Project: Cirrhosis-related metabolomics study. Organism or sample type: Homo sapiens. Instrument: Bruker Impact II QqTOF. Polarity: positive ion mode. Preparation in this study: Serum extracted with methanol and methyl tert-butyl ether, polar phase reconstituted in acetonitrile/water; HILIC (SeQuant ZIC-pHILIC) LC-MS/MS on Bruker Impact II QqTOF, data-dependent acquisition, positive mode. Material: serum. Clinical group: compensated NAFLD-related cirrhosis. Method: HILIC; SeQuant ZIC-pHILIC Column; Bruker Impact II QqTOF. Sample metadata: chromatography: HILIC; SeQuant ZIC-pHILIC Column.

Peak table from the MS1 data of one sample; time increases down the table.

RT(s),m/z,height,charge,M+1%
150,402.277,4.3e3,-,-
150,232.197,4.1e3,-,-
150,446.302,3.0e3,-,-
153,233.145,8.2e4,1,12
153,215.134,4.7e4,1,13
153,461.282,1.8e4,1,27
153,250.172,1.0e4,-,-
153,443.271,9.3e3,-,-
153,458.303,6.4e3,-,-
153,314.225,6.2e3,-,-
153,315.225,5.3e3,-,-
153,414.277,4.8e3,-,-
153,129.059,4.8e3,-,-
153,297.198,3.7e3,-,-
153,227.134,3.6e3,-,-
153,147.070,3.5e3,-,-
153,904.605,3.2e3,1,53
153,590.382,3.2e3,-,-
153,370.251,3.0e3,-,-
153,852.571,2.6e3,-,-
157,253.171,1.6e4,-,-
157,447.267,7.2e3,1,27
157,245.145,5.8e3,-,-
157,400.261,5.7e3,-,-
157,270.198,3.9e3,-,-
157,356.236,3.9e3,-,-
157,429.256,3.7e3,-,-
157,432.288,3.6e3,-,-
157,488.315,3.3e3,-,-
157,476.312,3.1e3,-,-
160,201.118,3.5e4,1,11
160,209.145,2.0e4,-,-
160,195.093,1.3e4,-,-
160,442.169,1.0e4,-,-
160,144.107,9.7e3,-,-
160,179.133,8.6e3,-,-
160,301.209,8.4e3,-,-
160,433.251,7.3e3,1,26
160,216.166,5.1e3,-,-
160,388.261,4.7e3,-,-
160,415.240,4.0e3,-,-
160,408.318,4.0e3,-,-
160,125.112,3.9e3,-,-
160,157.091,3.6e3,-,-
160,422.248,3.5e3,-,-
160,139.080,3.3e3,-,-
162,219.129,3.9e4,1,12
162,471.184,9.0e3,1,24
162,665.254,8.9e3,1,46
162,344.235,7.7e3,-,-
162,315.141,5.7e3,-,-
162,105.095,4.2e3,-,-
162,608.141,3.9e3,-,-
162,236.155,3.8e3,-,-
162,430.270,3.0e3,-,-
162,419.234,3.0e3,-,-
165,244.197,1.9e4,-,-
165,226.187,1.8e4,-,-
165,287.193,1.2e4,-,-
165,300.208,9.8e3,-,-
165,283.183,7.1e3,-,-
165,305.204,5.5e3,-,-
165,130.091,5.3e3,-,-
165,269.182,3.7e3,-,-
169,187.102,3.7e5,1,8
169,169.091,1.2e5,1,11
169,204.129,7.5e4,1,10
169,123.085,5.3e4,1,9
169,151.081,4.8e4,1,11
169,239.155,3.4e4,1,11
169,183.107,1.0e4,-,-
169,141.096,9.1e3,-,-
169,95.090,7.1e3,-,-
169,105.074,4.0e3,-,-
172,205.113,8.6e3,-,-
172,135.107,3.1e3,-,-
175,273.176,1.4e5,1,17
175,291.187,6.0e4,1,17
175,255.166,3.7e4,-,-
175,331.135,1.2e4,1,23
175,271.161,9.9e3,-,-
175,308.213,9.9e3,-,-
175,289.172,5.6e3,-,-
178,195.128,1.4e5,1,10
178,165.117,9.1e3,-,-
178,212.155,6.3e3,-,-
178,133.091,5.8e3,-,-
178,89.063,5.0e3,-,-
178,301.125,4.6e3,-,-
178,177.117,2.9e3,-,-
181,259.161,2.3e4,1,10
181,173.086,2.2e4,-,-
181,241.150,7.8e3,-,-
181,277.172,7.6e3,-,-
181,184.139,5.7e3,-,-
181,202.150,5.0e3,-,-
184,114.096,1.6e4,-,-
184,467.307,4.1e3,1,35
184,410.334,3.9e3,-,-
184,502.343,3.3e3,-,-
